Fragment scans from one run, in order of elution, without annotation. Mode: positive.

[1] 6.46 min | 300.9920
| Mass | Height |
| ----- | ----- |
| 173.1957 | 3 |
| 185.1559 | 4 |
| 199.1663 | 4 |
| 223.0767 | 100 |
| 230.9927 | 4 |
| 240.2953 | 19 |
| 241.1135 | 7 |
| 245.2191 | 9 |
| 255.1248 | 9 |
| 282.3083 | 6 |
| 283.2008 | 19 |

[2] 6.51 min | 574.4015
| Mass | Height |
| ----- | ----- |
| 389.3997 | 6 |
| 431.2727 | 3 |
| 477.4238 | 4 |
| 487.3446 | 6 |
| 489.0311 | 21 |
| 490.1156 | 13 |
| 492.3028 | 4 |
| 493.2016 | 8 |
| 501.5286 | 4 |
| 507.4779 | 9 |
| 514.3008 | 13 |
| 515.3118 | 8 |
| 516.2933 | 22 |
| 517.1439 | 21 |
| 530.3611 | 8 |
| 556.4407 | 20 |
| 557.4857 | 100 |
| 565.6399 | 8 |

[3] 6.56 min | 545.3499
| Mass | Height |
| ----- | ----- |
| 357.2265 | 20 |
| 376.1060 | 23 |
| 378.1182 | 24 |
| 379.0434 | 11 |
| 391.0255 | 8 |
| 429.2952 | 6 |
| 458.3381 | 8 |
| 460.1163 | 10 |
| 463.1455 | 100 |
| 473.1036 | 8 |
| 479.1066 | 7 |
| 485.0341 | 33 |
| 487.2291 | 60 |
| 492.6896 | 9 |
| 501.0812 | 25 |
| 515.3597 | 9 |
| 527.1921 | 54 |
| 528.2034 | 14 |

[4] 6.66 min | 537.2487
| Mass | Height |
| ----- | ----- |
| 281.1180 | 9 |
| 282.0467 | 10 |
| 357.1363 | 9 |
| 371.3366 | 8 |
| 388.1299 | 11 |
| 432.2881 | 14 |
| 437.1485 | 87 |
| 437.8954 | 11 |
| 452.0563 | 11 |
| 455.1791 | 25 |
| 477.2239 | 19 |
| 479.1816 | 100 |
| 492.9551 | 11 |
| 503.4448 | 9 |
| 504.1695 | 51 |
| 519.5524 | 63 |
| 520.3270 | 73 |
| 528.6287 | 21 |

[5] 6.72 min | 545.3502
| Mass | Height |
| ----- | ----- |
| 128.9355 | 4 |
| 385.2015 | 3 |
| 402.3355 | 3 |
| 405.4980 | 4 |
| 429.3765 | 3 |
| 460.1083 | 6 |
| 463.2189 | 16 |
| 468.1888 | 4 |
| 473.7572 | 100 |
| 485.1938 | 9 |
| 486.3978 | 4 |
| 487.3123 | 12 |
| 527.2736 | 12 |
| 528.0988 | 4 |

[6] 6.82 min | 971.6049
| Mass | Height |
| ----- | ----- |
| 637.2651 | 17 |
| 673.1478 | 21 |
| 737.8464 | 16 |
| 772.5485 | 22 |
| 833.8515 | 23 |
| 855.8865 | 26 |
| 869.2910 | 35 |
| 871.2899 | 20 |
| 886.6410 | 87 |
| 887.6584 | 54 |
| 889.6183 | 62 |
| 905.1465 | 28 |
| 913.3611 | 100 |
| 914.2610 | 31 |
| 927.6282 | 80 |
| 928.2949 | 45 |
| 953.3056 | 20 |
| 954.5492 | 49 |

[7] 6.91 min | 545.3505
| Mass | Height |
| ----- | ----- |
| 215.0961 | 16 |
| 302.0481 | 13 |
| 371.2310 | 15 |
| 387.3697 | 19 |
| 402.3746 | 50 |
| 424.2868 | 18 |
| 436.7503 | 17 |
| 457.3017 | 17 |
| 460.0278 | 50 |
| 461.0701 | 29 |
| 463.1548 | 54 |
| 485.3477 | 17 |
| 486.3182 | 13 |
| 487.2130 | 92 |
| 501.2641 | 25 |
| 519.2032 | 13 |
| 527.4564 | 100 |
| 528.4192 | 47 |

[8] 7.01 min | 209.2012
| Mass | Height |
| ----- | ----- |
| 121.1310 | 6 |
| 125.9369 | 4 |
| 139.0968 | 84 |
| 149.0059 | 100 |
| 151.1213 | 13 |
| 153.1442 | 12 |
| 167.0622 | 34 |
| 182.1491 | 47 |
| 191.0814 | 76 |

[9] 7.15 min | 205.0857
| Mass | Height |
| ----- | ----- |
| 149.1309 | 16 |
| 162.9293 | 17 |
| 164.9205 | 100 |
| 173.9718 | 15 |
| 178.9607 | 31 |
| 205.0880 | 90 |

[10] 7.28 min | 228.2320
| Mass | Height |
| ----- | ----- |
| 67.0344 | 10 |
| 113.1527 | 36 |
| 127.1092 | 28 |
| 132.0606 | 7 |
| 153.1889 | 8 |
| 157.1736 | 12 |
| 162.1927 | 11 |
| 166.0995 | 15 |
| 169.1648 | 93 |
| 170.1224 | 40 |
| 175.1727 | 29 |
| 186.1830 | 12 |
| 192.2338 | 76 |
| 193.2107 | 38 |
| 196.1455 | 10 |
| 200.2300 | 100 |
| 211.2321 | 74 |
| 212.8131 | 8 |

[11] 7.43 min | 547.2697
| Mass | Height |
| ----- | ----- |
| 433.1450 | 11 |
| 441.3083 | 3 |
| 462.2567 | 5 |
| 465.2935 | 4 |
| 487.1627 | 22 |
| 489.2764 | 14 |
| 490.2904 | 17 |
| 511.3856 | 4 |
| 528.4241 | 6 |
| 529.4341 | 100 |
| 530.4037 | 47 |
| 538.3113 | 10 |

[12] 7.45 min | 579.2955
| Mass | Height |
| ----- | ----- |
| 184.0437 | 10 |
| 301.0751 | 54 |
| 391.1555 | 9 |
| 441.2713 | 11 |
| 461.3011 | 8 |
| 465.1633 | 92 |
| 467.0753 | 11 |
| 494.1604 | 7 |
| 497.1307 | 13 |
| 518.6973 | 10 |
| 519.3823 | 11 |
| 521.1145 | 75 |
| 522.0856 | 8 |
| 523.1405 | 100 |
| 560.3143 | 8 |
| 561.4285 | 16 |
| 562.3200 | 14 |
| 571.0253 | 18 |

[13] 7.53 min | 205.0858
| Mass | Height |
| ----- | ----- |
| 117.8826 | 18 |
| 121.1021 | 18 |
| 141.8462 | 20 |
| 142.0088 | 17 |
| 149.1308 | 22 |
| 162.1275 | 26 |
| 164.9205 | 80 |
| 167.9507 | 15 |
| 186.0567 | 16 |
| 187.0290 | 23 |
| 205.0876 | 100 |

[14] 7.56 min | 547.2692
| Mass | Height |
| ----- | ----- |
| 224.7507 | 4 |
| 271.0898 | 4 |
| 403.9052 | 6 |
| 463.1707 | 6 |
| 465.0429 | 5 |
| 489.0456 | 9 |
| 490.3431 | 11 |
| 491.1939 | 100 |
| 503.0086 | 5 |
| 512.2675 | 6 |
| 528.6073 | 4 |
| 529.4115 | 45 |
| 530.3709 | 30 |
| 532.1401 | 6 |
| 538.4819 | 8 |

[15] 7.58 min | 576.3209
| Mass | Height |
| ----- | ----- |
| 104.1069 | 51 |
| 105.9624 | 4 |
| 117.9427 | 4 |
| 122.9519 | 4 |
| 126.9604 | 4 |
| 128.9531 | 16 |
| 135.8648 | 4 |
| 136.0253 | 4 |
| 237.8919 | 4 |
| 271.9003 | 4 |
| 325.9786 | 4 |
| 326.0580 | 4 |
| 433.1537 | 8 |
| 459.2484 | 100 |
| 495.9689 | 4 |
| 511.8204 | 4 |
| 518.3214 | 45 |
| 536.6721 | 4 |

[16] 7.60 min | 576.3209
| Mass | Height |
| ----- | ----- |
| 349.2900 | 6 |
| 433.1946 | 28 |
| 435.3224 | 3 |
| 491.2211 | 4 |
| 494.0757 | 3 |
| 495.1307 | 6 |
| 517.3201 | 7 |
| 518.3156 | 100 |
| 520.2602 | 18 |
| 558.4012 | 4 |
| 559.4045 | 9 |

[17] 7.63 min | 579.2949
| Mass | Height |
| ----- | ----- |
| 437.2184 | 4 |
| 465.1442 | 100 |
| 477.0779 | 4 |
| 494.5167 | 3 |
| 495.2075 | 4 |
| 497.1079 | 16 |
| 519.1352 | 21 |
| 520.5346 | 16 |
| 521.1788 | 28 |
| 522.2764 | 8 |
| 523.1865 | 67 |
| 535.2603 | 4 |
| 561.5610 | 9 |
| 562.4917 | 3 |

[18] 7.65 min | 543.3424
| Mass | Height |
| ----- | ----- |
| 128.9534 | 24 |
| 219.1730 | 4 |
| 385.1784 | 7 |
| 487.1622 | 100 |
| 489.5025 | 3 |
| 501.3247 | 3 |

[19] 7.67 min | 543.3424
| Mass | Height |
| ----- | ----- |
| 386.4723 | 3 |
| 437.1129 | 5 |
| 458.0324 | 5 |
| 459.2030 | 10 |
| 461.2168 | 12 |
| 462.2627 | 6 |
| 480.2552 | 3 |
| 484.6677 | 6 |
| 485.4143 | 10 |
| 487.1938 | 100 |
| 488.2350 | 4 |
| 525.2534 | 8 |
| 526.4231 | 16 |
| 534.4838 | 13 |
| 535.4901 | 3 |

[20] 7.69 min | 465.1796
| Mass | Height |
| ----- | ----- |
| 213.0207 | 27 |
| 258.9502 | 100 |
| 383.0390 | 5 |
| 409.0605 | 32 |
| 447.1833 | 6 |

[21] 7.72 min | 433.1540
| Mass | Height |
| ----- | ----- |
| 215.1865 | 10 |
| 223.0451 | 7 |
| 245.0638 | 8 |
| 271.2844 | 9 |
| 279.0826 | 29 |
| 321.0763 | 24 |
| 335.1820 | 69 |
| 377.1059 | 100 |
| 378.1539 | 4 |

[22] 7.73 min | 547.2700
| Mass | Height |
| ----- | ----- |
| 303.1867 | 7 |
| 320.9379 | 8 |
| 413.4015 | 6 |
| 429.2901 | 10 |
| 441.4220 | 6 |
| 445.3531 | 7 |
| 462.2847 | 7 |
| 463.1961 | 7 |
| 464.7141 | 16 |
| 465.7328 | 11 |
| 486.9005 | 10 |
| 489.0844 | 13 |
| 491.1512 | 100 |
| 502.7179 | 10 |
| 513.4896 | 6 |
| 521.1246 | 6 |
| 529.3774 | 80 |
| 530.4280 | 78 |

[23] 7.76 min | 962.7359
| Mass | Height |
| ----- | ----- |
| 231.2191 | 30 |
| 233.1893 | 13 |
| 289.2409 | 12 |
| 291.2463 | 8 |
| 309.2904 | 5 |
| 347.2750 | 14 |
| 349.3091 | 10 |
| 405.3411 | 10 |
| 407.3709 | 7 |
| 465.2557 | 5 |
| 523.4036 | 5 |
| 599.4044 | 4 |
| 842.6899 | 4 |
| 877.7538 | 9 |
| 881.2557 | 8 |
| 918.3697 | 5 |
| 944.1658 | 12 |
| 945.6833 | 100 |

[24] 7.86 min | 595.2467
| Mass | Height |
| ----- | ----- |
| 184.1245 | 18 |
| 335.2005 | 16 |
| 357.2552 | 45 |
| 457.4852 | 36 |
| 481.7787 | 33 |
| 498.1480 | 18 |
| 505.7143 | 13 |
| 513.2565 | 47 |
| 534.5737 | 29 |
| 535.2861 | 18 |
| 537.2833 | 77 |
| 551.3979 | 13 |
| 552.2526 | 15 |
| 567.2341 | 19 |
| 576.3227 | 23 |
| 577.4906 | 100 |
| 578.4395 | 18 |
| 585.8504 | 14 |

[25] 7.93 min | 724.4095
| Mass | Height |
| ----- | ----- |
| 200.9826 | 4 |
| 203.2022 | 5 |
| 283.3442 | 4 |
| 400.1877 | 5 |
| 471.3489 | 5 |
| 480.4271 | 4 |
| 607.2985 | 7 |
| 633.3936 | 8 |
| 637.3218 | 100 |
| 638.3142 | 19 |
| 648.4658 | 5 |
| 687.6956 | 3 |
| 706.4398 | 10 |
| 707.6896 | 4 |

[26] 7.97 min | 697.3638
| Mass | Height |
| ----- | ----- |
| 577.0932 | 3 |
| 626.5943 | 4 |
| 637.4158 | 98 |
| 638.3171 | 82 |
| 659.3838 | 100 |
| 660.3997 | 32 |
| 665.6472 | 4 |
| 668.7705 | 7 |
| 679.5955 | 9 |
| 688.5960 | 16 |

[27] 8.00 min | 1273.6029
| Mass | Height |
| ----- | ----- |
| 111.0130 | 6 |
| 162.0216 | 7 |
| 186.1860 | 6 |
| 212.9467 | 5 |
| 216.0033 | 6 |
| 245.7926 | 5 |
| 392.1343 | 5 |
| 431.0109 | 6 |
| 474.4942 | 8 |
| 525.1667 | 48 |
| 526.1666 | 12 |
| 581.2435 | 100 |
| 599.4905 | 6 |
| 637.3054 | 35 |
| 759.7850 | 6 |
| 808.6734 | 6 |
| 986.0539 | 6 |
| 1121.9656 | 6 |

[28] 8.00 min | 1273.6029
| Mass | Height |
| ----- | ----- |
| 525.1437 | 18 |
| 581.2414 | 44 |
| 637.2670 | 100 |

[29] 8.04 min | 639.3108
| Mass | Height |
| ----- | ----- |
| 393.0862 | 4 |
| 394.0899 | 7 |
| 395.0917 | 7 |
| 526.1839 | 12 |
| 527.1865 | 30 |
| 582.2458 | 21 |
| 583.2491 | 100 |
| 639.3115 | 16 |

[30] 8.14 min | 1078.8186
| Mass | Height |
| ----- | ----- |
| 231.1264 | 44 |
| 233.1320 | 15 |
| 289.0683 | 44 |
| 291.2012 | 22 |
| 347.1982 | 22 |
| 349.2095 | 16 |
| 405.4529 | 9 |
| 425.2428 | 9 |
| 465.3803 | 9 |
| 523.2134 | 14 |
| 581.0620 | 14 |
| 993.2802 | 25 |
| 994.1051 | 14 |
| 997.1579 | 9 |
| 1018.5685 | 10 |
| 1059.7346 | 13 |
| 1060.9791 | 37 |
| 1061.8550 | 100 |

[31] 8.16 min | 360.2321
| Mass | Height |
| ----- | ----- |
| 119.0894 | 18 |
| 240.2744 | 20 |
| 315.1945 | 100 |

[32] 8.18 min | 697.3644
| Mass | Height |
| ----- | ----- |
| 310.3087 | 13 |
| 325.2231 | 18 |
| 375.8666 | 18 |
| 508.3788 | 13 |
| 610.3618 | 18 |
| 612.2709 | 100 |
| 613.1564 | 18 |
| 615.2375 | 36 |
| 616.2415 | 12 |
| 636.7305 | 20 |
| 637.3856 | 32 |
| 638.4694 | 30 |
| 639.3793 | 58 |
| 653.1816 | 21 |
| 654.1554 | 12 |
| 678.8665 | 18 |
| 679.6915 | 68 |
| 680.5120 | 80 |

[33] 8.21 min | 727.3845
| Mass | Height |
| ----- | ----- |
| 105.8556 | 5 |
| 355.2016 | 5 |
| 369.1823 | 21 |
| 380.0854 | 5 |
| 464.8818 | 5 |
| 469.0908 | 8 |
| 557.2103 | 13 |
| 594.5308 | 5 |
| 613.2688 | 70 |
| 669.3310 | 100 |

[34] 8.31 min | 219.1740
| Mass | Height |
| ----- | ----- |
| 95.1170 | 6 |
| 121.0303 | 27 |
| 135.0894 | 100 |
| 137.1378 | 25 |
| 158.9720 | 51 |
| 175.1376 | 28 |
| 177.1774 | 22 |
| 178.0216 | 22 |
| 201.1511 | 30 |
| 203.1953 | 97 |
| 215.2303 | 9 |

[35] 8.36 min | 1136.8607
| Mass | Height |
| ----- | ----- |
| 289.0376 | 27 |
| 291.2969 | 26 |
| 347.2042 | 91 |
| 349.1804 | 39 |
| 407.2208 | 30 |
| 541.4169 | 21 |
| 715.7045 | 22 |
| 880.4863 | 24 |
| 988.6052 | 20 |
| 1051.3905 | 58 |
| 1054.9956 | 33 |
| 1076.3763 | 22 |
| 1092.7065 | 27 |
| 1093.4055 | 33 |
| 1100.8733 | 20 |
| 1114.7863 | 24 |
| 1119.6488 | 100 |
| 1122.5201 | 23 |

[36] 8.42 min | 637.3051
| Mass | Height |
| ----- | ----- |
| 337.0231 | 6 |
| 393.0861 | 15 |
| 469.1172 | 4 |
| 525.1799 | 35 |
| 581.2419 | 100 |
| 637.3047 | 17 |

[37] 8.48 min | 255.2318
| Mass | Height |
| ----- | ----- |
| 121.1393 | 8 |
| 135.1028 | 13 |
| 137.1500 | 12 |
| 171.1732 | 3 |
| 181.2169 | 5 |
| 187.0807 | 3 |
| 191.1983 | 14 |
| 195.2149 | 18 |
| 197.2524 | 6 |
| 213.2354 | 4 |
| 225.1869 | 4 |
| 237.2136 | 100 |
| 238.2117 | 12 |

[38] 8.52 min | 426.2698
| Mass | Height |
| ----- | ----- |
| 105.0515 | 7 |
| 106.0250 | 5 |
| 225.0631 | 13 |
| 226.0891 | 33 |
| 227.0824 | 23 |
| 301.1458 | 13 |
| 302.1375 | 72 |
| 303.1345 | 100 |
| 330.2349 | 4 |
| 331.1280 | 9 |

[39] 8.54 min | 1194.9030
| Mass | Height |
| ----- | ----- |
| 289.2173 | 17 |
| 291.2655 | 29 |
| 346.6605 | 11 |
| 347.3401 | 13 |
| 349.2295 | 14 |
| 405.3074 | 14 |
| 463.4373 | 17 |
| 465.2502 | 13 |
| 483.3785 | 16 |
| 541.4844 | 15 |
| 639.5975 | 9 |
| 695.6553 | 12 |
| 755.6898 | 12 |
| 1039.2147 | 12 |
| 1112.8943 | 11 |
| 1133.1396 | 18 |
| 1164.1121 | 9 |
| 1177.8660 | 100 |

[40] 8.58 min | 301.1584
| Mass | Height |
| ----- | ----- |
| 105.0697 | 17 |
| 145.0649 | 5 |
| 223.1119 | 90 |
| 301.1624 | 100 |

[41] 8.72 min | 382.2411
| Mass | Height |
| ----- | ----- |
| 193.1489 | 43 |
| 194.0745 | 15 |
| 217.0659 | 15 |
| 218.2416 | 13 |
| 282.8929 | 17 |
| 284.2107 | 25 |
| 296.8925 | 41 |
| 297.9024 | 25 |
| 300.9326 | 26 |
| 321.1004 | 17 |
| 322.3422 | 27 |
| 324.1860 | 18 |
| 324.9696 | 24 |
| 326.1893 | 19 |
| 340.2801 | 15 |
| 347.1819 | 22 |
| 364.3418 | 100 |
| 365.3000 | 61 |

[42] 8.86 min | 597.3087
| Mass | Height |
| ----- | ----- |
| 197.0799 | 18 |
| 341.0300 | 28 |
| 387.1246 | 23 |
| 455.1770 | 86 |
| 507.4037 | 23 |
| 512.2119 | 32 |
| 512.9756 | 46 |
| 515.2449 | 69 |
| 525.3608 | 22 |
| 537.1106 | 100 |
| 539.2390 | 97 |
| 541.3993 | 22 |
| 553.2479 | 28 |
| 564.5163 | 24 |
| 578.9620 | 62 |
| 579.7292 | 48 |
| 580.5848 | 29 |
| 591.5068 | 27 |

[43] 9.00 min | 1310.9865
| Mass | Height |
| ----- | ----- |
| 348.9370 | 18 |
| 697.4327 | 39 |
| 1032.6201 | 35 |
| 1033.8740 | 26 |
| 1085.5040 | 20 |
| 1162.5508 | 25 |
| 1190.0836 | 28 |
| 1225.7192 | 77 |
| 1226.4556 | 100 |
| 1227.3591 | 18 |
| 1228.7676 | 52 |
| 1229.3917 | 32 |
| 1250.8240 | 25 |
| 1259.7549 | 61 |
| 1267.4235 | 65 |
| 1271.1045 | 55 |
| 1293.5510 | 94 |
| 1294.2924 | 45 |

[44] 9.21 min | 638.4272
| Mass | Height |
| ----- | ----- |
| 165.0311 | 13 |
| 241.0617 | 5 |
| 297.1253 | 7 |
| 298.1284 | 6 |
| 353.1878 | 46 |
| 354.1915 | 64 |
| 525.2188 | 6 |
| 526.2234 | 20 |
| 581.2823 | 13 |
| 582.1966 | 4 |
| 582.2851 | 100 |

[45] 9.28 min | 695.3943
| Mass | Height |
| ----- | ----- |
| 128.9539 | 5 |
| 353.1880 | 15 |
| 417.1906 | 7 |
| 581.2794 | 29 |
| 613.4067 | 7 |
| 637.3412 | 100 |
| 695.3957 | 14 |

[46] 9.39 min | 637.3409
| Mass | Height |
| ----- | ----- |
| 128.9538 | 4 |
| 165.0310 | 11 |
| 241.0624 | 6 |
| 297.1252 | 9 |
| 337.0232 | 7 |
| 353.1877 | 72 |
| 393.0862 | 22 |
| 469.1154 | 4 |
| 525.1750 | 38 |
| 525.2393 | 6 |
| 526.2905 | 4 |
| 581.2323 | 100 |
| 581.3071 | 33 |
| 637.3498 | 66 |

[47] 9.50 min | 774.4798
| Mass | Height |
| ----- | ----- |
| 470.1078 | 13 |
| 474.2984 | 13 |
| 675.1462 | 13 |
| 689.2074 | 100 |
| 690.3029 | 37 |
| 691.8256 | 20 |
| 692.6181 | 44 |
| 693.4381 | 51 |
| 707.4957 | 12 |
| 713.1146 | 19 |
| 714.4590 | 23 |
| 716.6801 | 38 |
| 717.4047 | 12 |
| 730.1177 | 15 |
| 731.0386 | 26 |
| 733.0419 | 14 |
| 737.4117 | 17 |
| 757.5509 | 66 |

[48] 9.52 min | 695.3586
| Mass | Height |
| ----- | ----- |
| 127.1579 | 10 |
| 127.9802 | 7 |
| 128.9533 | 17 |
| 259.2870 | 7 |
| 310.1335 | 8 |
| 440.2018 | 9 |
| 460.2573 | 100 |
| 461.2604 | 41 |
| 471.3339 | 8 |
| 504.2839 | 18 |
| 632.9551 | 7 |
| 669.1341 | 8 |

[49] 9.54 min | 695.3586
| Mass | Height |
| ----- | ----- |
| 460.3223 | 100 |
| 461.4219 | 39 |
| 502.1905 | 46 |
| 503.3492 | 22 |
| 504.3714 | 99 |
| 505.3355 | 28 |
| 559.1814 | 11 |
| 610.2139 | 31 |
| 611.2393 | 30 |
| 613.2745 | 38 |
| 621.4573 | 25 |
| 632.4091 | 25 |
| 635.2690 | 30 |
| 637.3284 | 68 |
| 651.2128 | 10 |
| 663.6999 | 10 |
| 665.5766 | 27 |
| 677.4689 | 48 |

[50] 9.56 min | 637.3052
| Mass | Height |
| ----- | ----- |
| 336.9612 | 24 |
| 363.1525 | 4 |
| 371.1207 | 3 |
| 393.0396 | 73 |
| 413.0233 | 10 |
| 449.1997 | 6 |
| 469.0747 | 21 |
| 525.1494 | 25 |
| 581.2079 | 100 |

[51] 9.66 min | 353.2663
| Mass | Height |
| ----- | ----- |
| 83.1042 | 13 |
| 117.1121 | 8 |
| 151.0688 | 12 |
| 185.1028 | 13 |
| 197.2531 | 24 |
| 202.2039 | 11 |
| 209.0070 | 8 |
| 238.1788 | 10 |
| 239.2503 | 14 |
| 264.1838 | 10 |
| 265.2865 | 14 |
| 268.9937 | 16 |
| 270.8981 | 19 |
| 273.0854 | 13 |
| 279.2906 | 9 |
| 295.1944 | 9 |
| 335.2586 | 100 |
| 336.1808 | 14 |

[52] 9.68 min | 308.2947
| Mass | Height |
| ----- | ----- |
| 114.1080 | 33 |
| 128.1041 | 43 |
| 142.1203 | 54 |
| 156.1491 | 55 |
| 168.1659 | 21 |
| 170.1146 | 48 |
| 184.1234 | 35 |
| 196.0848 | 23 |
| 198.2520 | 40 |
| 210.2229 | 35 |
| 212.1934 | 58 |
| 221.2615 | 29 |
| 224.1558 | 44 |
| 226.1806 | 50 |
| 238.2008 | 51 |
| 245.2380 | 100 |
| 252.2810 | 30 |
| 263.2191 | 56 |

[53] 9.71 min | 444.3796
| Mass | Height |
| ----- | ----- |
| 257.2304 | 23 |
| 277.2449 | 21 |
| 320.1898 | 26 |
| 324.3260 | 28 |
| 335.2553 | 20 |
| 346.3291 | 29 |
| 358.8776 | 21 |
| 362.9522 | 40 |
| 384.2475 | 23 |
| 385.3940 | 34 |
| 387.1849 | 23 |
| 401.4627 | 24 |
| 403.3174 | 23 |
| 418.1940 | 20 |
| 425.7098 | 21 |
| 426.4132 | 54 |
| 427.4297 | 100 |
| 429.1568 | 31 |

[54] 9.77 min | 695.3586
| Mass | Height |
| ----- | ----- |
| 315.1322 | 14 |
| 327.2980 | 20 |
| 528.2733 | 13 |
| 545.6851 | 14 |
| 561.1846 | 16 |
| 579.4028 | 20 |
| 599.3091 | 21 |
| 610.2870 | 43 |
| 611.0995 | 23 |
| 613.1904 | 100 |
| 614.1522 | 47 |
| 627.1999 | 13 |
| 634.3745 | 28 |
| 635.3252 | 34 |
| 668.1194 | 13 |
| 677.3463 | 31 |
| 678.2729 | 30 |
| 686.4932 | 33 |

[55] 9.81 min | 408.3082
| Mass | Height |
| ----- | ----- |
| 94.0261 | 10 |
| 128.9534 | 19 |
| 136.0733 | 8 |
| 150.0887 | 13 |
| 164.1046 | 13 |
| 178.1197 | 12 |
| 192.1364 | 12 |
| 206.1512 | 12 |
| 221.1755 | 12 |
| 248.1622 | 39 |
| 249.1665 | 25 |
| 250.1780 | 100 |
| 266.1725 | 75 |
| 267.1761 | 52 |
| 268.1784 | 23 |
| 286.0409 | 5 |
| 390.2972 | 7 |
| 408.3025 | 19 |

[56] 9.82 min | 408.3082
| Mass | Height |
| ----- | ----- |
| 220.1556 | 17 |
| 221.1349 | 87 |
| 222.1404 | 17 |
| 248.1187 | 10 |
| 249.1348 | 32 |
| 250.1573 | 100 |
| 266.1594 | 77 |
| 267.1745 | 4 |
| 294.2318 | 5 |
| 334.3168 | 9 |
| 362.2821 | 70 |
| 390.2509 | 5 |
| 406.2515 | 12 |

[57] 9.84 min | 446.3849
| Mass | Height |
| ----- | ----- |
| 175.0117 | 11 |
| 279.2123 | 6 |
| 322.2960 | 6 |
| 325.3141 | 7 |
| 326.3521 | 8 |
| 361.1248 | 25 |
| 364.1841 | 7 |
| 365.0659 | 9 |
| 386.1252 | 12 |
| 387.1604 | 14 |
| 388.0507 | 17 |
| 391.0170 | 10 |
| 397.3382 | 7 |
| 401.3485 | 10 |
| 402.3954 | 7 |
| 428.3511 | 26 |
| 429.8928 | 100 |
| 430.9167 | 10 |

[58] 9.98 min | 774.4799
| Mass | Height |
| ----- | ----- |
| 589.6860 | 13 |
| 607.2018 | 13 |
| 659.4171 | 17 |
| 673.1689 | 19 |
| 679.3511 | 12 |
| 688.3652 | 21 |
| 689.3005 | 100 |
| 690.2590 | 39 |
| 692.4050 | 60 |
| 693.0966 | 31 |
| 714.2576 | 39 |
| 715.2091 | 18 |
| 716.0390 | 22 |
| 717.0188 | 15 |
| 730.5042 | 19 |
| 747.8882 | 22 |
| 756.2073 | 24 |
| 757.3016 | 40 |

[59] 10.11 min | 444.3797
| Mass | Height |
| ----- | ----- |
| 128.9534 | 53 |
| 132.0070 | 18 |
| 173.0331 | 100 |
| 174.0388 | 19 |
| 175.0285 | 21 |
| 188.1937 | 7 |
| 228.8471 | 5 |
| 274.9127 | 8 |
| 311.2939 | 24 |
| 385.1813 | 12 |
| 386.2363 | 11 |
| 409.4450 | 6 |

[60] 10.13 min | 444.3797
| Mass | Height |
| ----- | ----- |
| 173.0645 | 43 |
| 174.1231 | 42 |
| 175.0079 | 72 |
| 278.2068 | 30 |
| 311.3630 | 58 |
| 359.0877 | 56 |
| 360.0511 | 17 |
| 361.9181 | 36 |
| 362.9680 | 27 |
| 384.4117 | 51 |
| 385.3555 | 22 |
| 386.3452 | 66 |
| 387.2543 | 56 |
| 403.2790 | 46 |
| 409.2026 | 20 |
| 421.2822 | 40 |
| 427.0118 | 100 |
| 429.0976 | 49 |

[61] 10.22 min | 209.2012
| Mass | Height |
| ----- | ----- |
| 81.0992 | 3 |
| 100.1314 | 4 |
| 138.9904 | 48 |
| 149.0375 | 64 |
| 151.1146 | 7 |
| 152.1951 | 6 |
| 163.2038 | 8 |
| 167.0531 | 30 |
| 173.1615 | 8 |
| 182.1730 | 39 |
| 191.0434 | 100 |
| 192.1561 | 8 |

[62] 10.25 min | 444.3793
| Mass | Height |
| ----- | ----- |
| 173.1070 | 23 |
| 179.0629 | 18 |
| 257.2381 | 41 |
| 286.2933 | 29 |
| 338.9713 | 20 |
| 340.2706 | 21 |
| 359.1632 | 36 |
| 363.1277 | 62 |
| 384.2671 | 62 |
| 385.2517 | 31 |
| 386.3688 | 41 |
| 402.3137 | 46 |
| 403.2126 | 100 |
| 421.1847 | 88 |
| 426.4813 | 40 |
| 427.3294 | 37 |
| 429.0982 | 26 |
| 435.3757 | 30 |

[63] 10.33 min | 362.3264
| Mass | Height |
| ----- | ----- |
| 133.1066 | 7 |
| 149.0422 | 5 |
| 163.9349 | 4 |
| 205.1625 | 4 |
| 220.1674 | 12 |
| 244.8646 | 6 |
| 250.1644 | 9 |
| 259.1612 | 6 |
| 260.2391 | 7 |
| 280.8905 | 13 |
| 302.1993 | 5 |
| 303.1193 | 7 |
| 304.1455 | 13 |
| 305.2620 | 6 |
| 317.2187 | 4 |
| 319.1854 | 7 |
| 344.2119 | 23 |
| 345.2747 | 100 |

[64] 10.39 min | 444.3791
| Mass | Height |
| ----- | ----- |
| 285.2444 | 22 |
| 287.9268 | 23 |
| 311.3675 | 65 |
| 312.3871 | 11 |
| 332.0945 | 24 |
| 359.1158 | 19 |
| 359.8687 | 22 |
| 363.1137 | 10 |
| 384.1783 | 72 |
| 385.1848 | 25 |
| 385.9421 | 26 |
| 402.2753 | 18 |
| 403.3156 | 100 |
| 408.0700 | 14 |
| 421.0999 | 84 |
| 426.4421 | 10 |
| 427.3479 | 75 |
| 428.9585 | 50 |

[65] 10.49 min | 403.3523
| Mass | Height |
| ----- | ----- |
| 99.0697 | 21 |
| 174.1639 | 27 |
| 269.2857 | 25 |
| 270.3021 | 47 |
| 283.2460 | 10 |
| 284.2890 | 17 |
| 340.3470 | 10 |
| 343.1153 | 100 |
| 344.3279 | 17 |
| 345.1254 | 12 |
| 347.3315 | 9 |
| 359.2261 | 100 |
| 360.0940 | 8 |
| 361.2505 | 69 |
| 362.2351 | 9 |
| 377.2650 | 13 |
| 385.2246 | 29 |
| 386.3328 | 31 |

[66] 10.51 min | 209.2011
| Mass | Height |
| ----- | ----- |
| 126.1631 | 4 |
| 139.0364 | 50 |
| 149.0049 | 98 |
| 150.1770 | 4 |
| 151.1842 | 7 |
| 152.1632 | 6 |
| 166.1762 | 9 |
| 167.0096 | 39 |
| 182.2178 | 50 |
| 191.1091 | 100 |
| 193.1088 | 3 |

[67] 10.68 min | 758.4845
| Mass | Height |
| ----- | ----- |
| 281.0646 | 83 |
| 299.0319 | 52 |
| 342.0793 | 19 |
| 428.9345 | 42 |
| 540.4974 | 31 |
| 541.3544 | 20 |
| 594.3389 | 33 |
| 672.9557 | 100 |
| 674.0150 | 33 |
| 676.0664 | 29 |
| 677.2994 | 62 |
| 686.3946 | 31 |
| 698.4014 | 37 |
| 700.2296 | 39 |
| 701.1937 | 20 |
| 715.1852 | 25 |
| 740.6887 | 37 |
| 741.6791 | 50 |

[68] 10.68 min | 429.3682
| Mass | Height |
| ----- | ----- |
| 98.9840 | 47 |
| 99.9781 | 5 |
| 128.9536 | 32 |
| 132.0066 | 12 |
| 149.0448 | 7 |
| 156.0076 | 7 |
| 173.0332 | 62 |
| 181.1140 | 5 |
| 206.7792 | 5 |
| 208.9534 | 21 |
| 309.2490 | 5 |
| 312.2977 | 6 |
| 341.0168 | 31 |
| 344.1341 | 12 |
| 359.0275 | 28 |
| 360.0263 | 5 |
| 371.1628 | 100 |
| 372.1661 | 13 |

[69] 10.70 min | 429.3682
| Mass | Height |
| ----- | ----- |
| 173.1197 | 26 |
| 209.1639 | 8 |
| 303.2393 | 7 |
| 309.3425 | 11 |
| 312.2840 | 6 |
| 317.2700 | 5 |
| 318.9335 | 53 |
| 320.0283 | 7 |
| 341.0946 | 41 |
| 342.1855 | 7 |
| 344.0651 | 7 |
| 345.1857 | 17 |
| 347.0573 | 10 |
| 358.9331 | 16 |
| 371.1941 | 100 |
| 372.1936 | 11 |
| 411.3934 | 24 |
| 421.3509 | 6 |

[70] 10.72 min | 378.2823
| Mass | Height |
| ----- | ----- |
| 100.1119 | 69 |
| 128.9535 | 4 |
| 135.0805 | 100 |
| 378.2822 | 25 |

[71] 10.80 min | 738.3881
| Mass | Height |
| ----- | ----- |
| 97.0486 | 22 |
| 128.9530 | 61 |
| 223.9458 | 21 |
| 224.8869 | 28 |
| 241.2766 | 25 |
| 284.2843 | 34 |
| 302.1108 | 90 |
| 458.9998 | 23 |
| 507.2752 | 27 |
| 511.4346 | 22 |
| 520.2764 | 100 |
| 526.7332 | 27 |
| 548.2515 | 73 |
| 657.0359 | 33 |
| 666.9853 | 24 |

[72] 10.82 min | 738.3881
| Mass | Height |
| ----- | ----- |
| 302.1698 | 65 |
| 520.3298 | 95 |
| 548.2272 | 100 |
| 594.3502 | 33 |
| 652.3666 | 39 |
| 653.1044 | 92 |
| 654.1627 | 76 |
| 656.9484 | 70 |
| 670.7165 | 66 |
| 675.9922 | 26 |
| 678.2346 | 72 |
| 680.6027 | 57 |
| 681.2462 | 39 |
| 689.9097 | 43 |
| 694.0861 | 29 |
| 695.2955 | 32 |
| 720.3605 | 50 |
| 721.5734 | 58 |

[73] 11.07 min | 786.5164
| Mass | Height |
| ----- | ----- |
| 350.3091 | 17 |
| 479.7739 | 20 |
| 701.1896 | 100 |
| 702.2162 | 51 |
| 703.6252 | 23 |
| 704.4678 | 35 |
| 705.4174 | 37 |
| 726.0768 | 39 |
| 727.2551 | 42 |
| 728.2875 | 48 |
| 728.9121 | 21 |
| 742.4208 | 15 |
| 743.1638 | 21 |
| 745.2554 | 29 |
| 748.4290 | 45 |
| 749.2272 | 15 |
| 750.4274 | 21 |
| 770.3583 | 24 |

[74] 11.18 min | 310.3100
| Mass | Height |
| ----- | ----- |
| 72.0625 | 19 |
| 95.1308 | 15 |
| 109.1205 | 14 |
| 114.0685 | 40 |
| 121.1326 | 19 |
| 128.0264 | 50 |
| 135.1741 | 5 |
| 137.1795 | 8 |
| 142.1295 | 100 |
| 149.1947 | 7 |
| 151.1676 | 4 |
| 156.1181 | 54 |
| 170.1826 | 63 |
| 198.1735 | 43 |
| 240.1792 | 45 |
| 247.2372 | 85 |
| 254.2633 | 57 |
| 265.2931 | 42 |

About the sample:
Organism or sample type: Homo sapiens
MS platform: LTQ Orbitrap Velos
Study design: Lipidomics of human cell lines to see how Zika virus infection changes host lipids, especially sphingolipids. Huh7 cells were mock or Zika infected for 24 and 48 h, HEK293T cells expressed ZIKV NS4B versus empty vector, and Huh7 cells were treated with sphingolipid synthesis inhibitors versus vehicle.
Sample: treatment: Zika virus infection; method: positive ion mode lipidomics, LC-MS/MS; time: 24 h post infection; strain: Huh7 cell line; material: cultured cells (lipid extract)
Study: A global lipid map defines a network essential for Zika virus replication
